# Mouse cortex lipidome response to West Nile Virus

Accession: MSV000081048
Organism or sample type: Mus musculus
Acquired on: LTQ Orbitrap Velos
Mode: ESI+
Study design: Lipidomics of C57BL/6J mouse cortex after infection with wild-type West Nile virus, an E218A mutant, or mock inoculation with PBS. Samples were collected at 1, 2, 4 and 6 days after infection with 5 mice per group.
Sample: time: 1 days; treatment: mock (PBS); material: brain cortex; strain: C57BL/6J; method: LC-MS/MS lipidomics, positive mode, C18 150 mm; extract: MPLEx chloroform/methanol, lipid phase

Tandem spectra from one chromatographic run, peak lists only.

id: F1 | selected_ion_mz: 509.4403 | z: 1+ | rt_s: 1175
491.2914[2669]
484.8065[203]
477.4467[352]
465.1984[214]
464.2672[706]
453.2654[1663]
451.4420[517]
446.2785[252]
433.4564[1638]
422.2508[3421]
421.3690[626]
338.1077[539]
230.1266[9999]

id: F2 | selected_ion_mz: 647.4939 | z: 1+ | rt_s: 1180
647.4945[3010]
467.2398[554]
465.2346[242]
352.2445[250]
350.2292[1256]
333.2265[201]
320.2550[458]
318.2396[825]
286.9893[220]
280.1511[6742]
250.1407[1423]
220.1301[1171]
206.1145[2751]
194.1144[653]
185.0765[1556]
184.0728[9999]

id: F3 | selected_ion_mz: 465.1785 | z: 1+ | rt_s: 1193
448.3612[222]
447.3016[923]
446.3049[484]
409.0910[4023]
258.9249[9999]
212.9831[2517]

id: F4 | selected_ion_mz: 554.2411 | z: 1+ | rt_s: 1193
511.2685[3506]
510.2663[6938]
509.1843[5883]
493.2594[508]
492.2559[1161]
453.1212[9999]
412.2878[282]
397.0591[2937]
390.3070[633]
321.0280[929]
255.2311[1251]
241.0618[1494]
223.0513[4443]
195.0025[316]
184.0728[528]
164.0077[368]
159.0801[1221]
120.9658[490]

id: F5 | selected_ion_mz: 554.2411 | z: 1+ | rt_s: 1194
537.5206[643]
536.5107[2304]
535.3640[2866]
525.4943[815]
511.3011[3647]
510.3056[9999]
509.1972[8754]
498.1681[496]
493.1871[4843]
492.2987[9335]
491.3467[1121]
465.3863[497]
430.4035[457]
409.4252[355]
408.1485[419]
403.4030[310]
382.2014[304]
283.2617[298]

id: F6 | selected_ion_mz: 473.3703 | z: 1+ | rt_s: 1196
471.3575[234]
456.4041[710]
455.3315[1507]
441.4999[236]
438.4827[326]
428.2068[581]
417.1589[531]
415.1059[216]
413.1943[344]
401.3172[231]
390.2231[292]
355.2311[209]
338.1607[235]
329.2684[274]
230.0372[240]
222.9731[280]
194.1136[9999]

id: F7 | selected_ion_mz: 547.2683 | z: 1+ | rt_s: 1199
530.3952[2564]
529.4373[9999]
528.3840[4835]
520.0793[1937]
504.1498[1437]
502.3927[2487]
491.2180[9232]
490.3071[2295]
488.3607[1435]
487.3169[1488]
486.3297[1839]
485.3112[1619]
472.3525[1423]
340.3783[2770]
339.1933[3294]
313.2531[2056]
220.9145[3860]
164.8697[1580]

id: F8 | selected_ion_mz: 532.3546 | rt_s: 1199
532.3529[1688]
487.2961[5136]
473.2629[601]
431.2336[9999]
391.3105[928]
375.1709[6845]
119.0852[267]
104.1068[339]

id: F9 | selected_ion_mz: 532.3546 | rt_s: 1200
514.4333[2632]
488.7543[435]
487.2770[9999]
474.1630[556]
473.4095[1140]
461.2257[827]
449.0039[498]
445.2444[515]
431.2464[1874]
403.3649[559]
388.2504[441]
354.2639[772]
327.3799[611]
324.2724[500]
323.0986[601]
308.1065[871]
249.0654[678]
242.9661[505]

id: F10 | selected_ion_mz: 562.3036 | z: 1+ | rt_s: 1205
545.2950[309]
544.3905[2005]
517.4185[1300]
516.5126[323]
506.3422[6547]
505.5597[464]
504.3105[2534]
503.2459[304]
502.4482[831]
501.4199[1146]
499.3455[780]
477.3313[365]
464.4278[389]
433.1164[9999]
421.3852[1037]
339.2404[312]
334.1354[397]
313.2835[413]

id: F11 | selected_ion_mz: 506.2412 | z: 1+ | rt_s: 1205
488.2672[6886]
484.3624[7902]
461.1518[1236]
456.0957[9999]
450.1869[7797]
437.4276[8533]
419.2841[6658]
379.6898[8498]
378.1412[1946]
305.3652[6407]
242.1631[1139]
239.9478[1840]
198.9493[6670]
185.0047[2827]
155.9103[2078]
108.0984[2497]

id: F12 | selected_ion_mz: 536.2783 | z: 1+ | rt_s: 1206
435.1588[9999]
434.1565[4323]
433.1527[545]
379.0960[4011]
378.0939[2737]
377.0905[933]
344.9756[717]
323.0333[1302]
322.0315[1490]
321.0278[912]
299.0610[2107]
281.0504[1850]
247.0010[933]
246.0004[894]
244.9969[1654]
184.0729[1044]
149.0446[1699]
147.0202[401]

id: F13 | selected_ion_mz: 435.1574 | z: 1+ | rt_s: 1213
418.4812[618]
417.4791[366]
379.0785[9999]
378.1090[2815]
377.0698[380]
337.2647[520]
324.8993[873]
322.9412[4751]
321.9939[1027]
321.0254[877]
281.1256[1100]
280.1906[546]
279.1246[488]
246.9951[721]
245.9730[572]
244.9597[792]
225.1160[355]
171.1019[688]

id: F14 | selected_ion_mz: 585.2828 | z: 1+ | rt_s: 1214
576.6044[1457]
569.1910[640]
568.2738[9999]
567.4263[9652]
566.4664[778]
540.3276[1824]
539.2733[1537]
529.4393[621]
527.1819[1732]
525.2772[2226]
522.4979[1606]
521.5625[2376]
500.1512[760]
443.5107[636]
341.3076[619]
339.2214[1177]
318.1570[913]
284.0924[705]

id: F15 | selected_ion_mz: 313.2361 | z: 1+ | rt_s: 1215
295.3174[9999]
293.9547[813]
267.2465[286]
241.1610[9588]
232.1389[350]
215.1689[305]
173.1301[662]
149.1290[243]
143.1550[314]
123.1087[347]

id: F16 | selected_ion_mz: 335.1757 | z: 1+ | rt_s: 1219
317.2281[1175]
283.0820[1760]
281.1689[2710]
279.1952[7846]
276.0796[2143]
271.2653[4982]
261.1214[1514]
243.2451[9999]
223.0838[2636]
221.2617[1383]
215.2296[2340]
213.0807[1612]
189.0468[920]
187.2076[4104]
183.9199[750]
177.1234[856]
110.9292[1090]
97.1068[834]

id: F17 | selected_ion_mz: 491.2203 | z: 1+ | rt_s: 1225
491.2198[9999]
435.1587[4675]
434.1562[1265]
433.1342[371]
420.0429[225]
379.0958[3239]
378.0936[1650]
377.0858[506]
373.2120[343]
323.0328[1232]
322.0308[884]
321.0295[396]
260.1615[203]
184.0721[268]
147.0208[316]
117.0096[301]
105.9793[213]
95.0855[209]

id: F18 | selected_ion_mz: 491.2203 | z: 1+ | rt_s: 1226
475.3220[249]
473.2717[740]
472.3525[246]
435.1893[9999]
434.1456[2001]
403.2406[341]
378.9966[3913]
378.0520[2053]
377.1468[682]

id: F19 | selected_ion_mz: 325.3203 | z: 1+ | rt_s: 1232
307.2627[7463]
253.2138[9907]
235.2054[8177]
217.1947[7911]
169.1035[3045]
149.1320[4697]
135.1157[3850]
123.1165[4324]
121.8462[3303]
109.1013[5494]
106.8461[3463]
105.8818[2772]
97.1009[8126]
95.0851[9999]

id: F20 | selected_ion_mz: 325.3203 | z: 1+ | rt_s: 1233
308.1781[677]
307.2589[5864]
297.2123[1772]
293.3442[707]
289.2679[779]
283.2633[626]
281.2261[469]
280.2898[1006]
271.0807[566]
269.0400[496]
265.2384[556]
253.2402[9999]
235.1499[1341]
217.1844[600]
197.1372[615]
165.0988[509]
111.1151[493]
109.1451[699]

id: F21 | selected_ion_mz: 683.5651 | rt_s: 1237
665.3603[3701]
625.4821[9999]
624.4625[4111]
623.1056[1136]
607.4802[1809]
598.2759[1488]
596.3531[4023]
595.5514[1047]
571.6000[799]
542.6731[937]
498.3658[882]
386.3792[901]
354.3116[2231]
316.3035[920]
296.3352[1472]
294.2657[3962]
276.2249[889]
172.1226[1451]

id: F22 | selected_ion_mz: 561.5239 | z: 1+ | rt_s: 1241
544.3091[382]
543.4897[915]
501.3972[445]
487.3095[240]
421.4019[308]
365.2610[2951]
364.3256[1431]
282.2513[3379]
281.2407[9999]
280.2032[4741]
265.2943[601]
264.2175[1176]
263.2794[778]
247.2322[227]
246.2002[828]
245.2124[428]
197.0878[228]

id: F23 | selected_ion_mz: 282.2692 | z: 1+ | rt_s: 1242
265.2281[9999]
264.2568[1036]
247.1840[3503]
246.2016[207]
245.2272[277]
170.1472[210]
166.1631[227]

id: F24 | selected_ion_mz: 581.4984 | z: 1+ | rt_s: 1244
581.4908[9999]
572.3809[301]
564.3036[320]
563.3105[1060]
536.5557[363]
525.5103[1394]
501.6732[365]
499.9616[690]
469.1332[298]
441.2361[471]
438.1492[353]
419.3361[453]
415.1483[361]
407.3341[322]
377.2020[299]
209.1015[412]
184.1423[540]
180.1155[350]

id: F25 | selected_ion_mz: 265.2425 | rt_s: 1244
248.0902[200]
247.2714[9999]
245.1563[1654]
221.2393[636]
207.2241[218]
190.1604[247]
164.2101[949]
153.1934[1100]
152.0474[261]
151.1051[787]
147.0765[221]
138.1794[216]
137.0950[877]
133.0655[277]
111.1420[487]
109.1359[922]

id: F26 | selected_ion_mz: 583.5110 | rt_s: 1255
485.3340[220]
474.1507[1506]
473.1455[9999]
465.2353[956]
442.3238[1482]
342.3079[669]
341.2993[317]
323.0204[231]
304.9439[408]
303.7489[431]
303.2491[267]
266.9785[1155]
219.1738[1006]
175.0597[374]
142.0265[316]
95.0851[292]

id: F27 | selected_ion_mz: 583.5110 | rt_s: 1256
565.2869[5361]
539.2744[413]
523.3960[707]
503.0242[489]
498.2768[815]
486.3044[701]
485.3717[940]
474.1923[826]
473.1289[9999]
465.3190[646]
443.4677[4724]
442.4518[6723]
441.3558[684]
431.4560[1098]
341.2671[962]
317.0648[531]
266.9213[2209]
219.0477[432]

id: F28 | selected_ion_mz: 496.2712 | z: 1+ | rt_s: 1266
496.2761[298]
478.3254[522]
313.2744[212]
280.2599[268]
184.0728[9999]
104.1068[4016]

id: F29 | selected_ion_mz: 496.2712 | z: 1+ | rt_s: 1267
479.3169[1014]
478.3628[9999]
453.4173[689]
452.4059[347]
451.3110[702]
440.4755[655]
438.4276[330]
435.1362[324]
424.2897[394]
373.4236[360]
372.3864[608]
340.1406[395]
313.1029[693]
302.1972[555]
296.2682[349]
217.0210[937]
184.1148[2534]
172.1192[434]

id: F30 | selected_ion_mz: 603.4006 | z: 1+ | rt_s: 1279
594.0281[1936]
585.3531[9033]
574.2496[2128]
560.5710[2362]
559.3007[2594]
545.3981[1672]
544.1077[2020]
543.0827[3350]
524.3921[1347]
505.2853[2149]
503.6062[2037]
483.3158[9999]
403.1190[2087]
394.3660[1483]
389.0173[1327]
365.3879[1768]
265.2933[2728]
263.1429[1917]
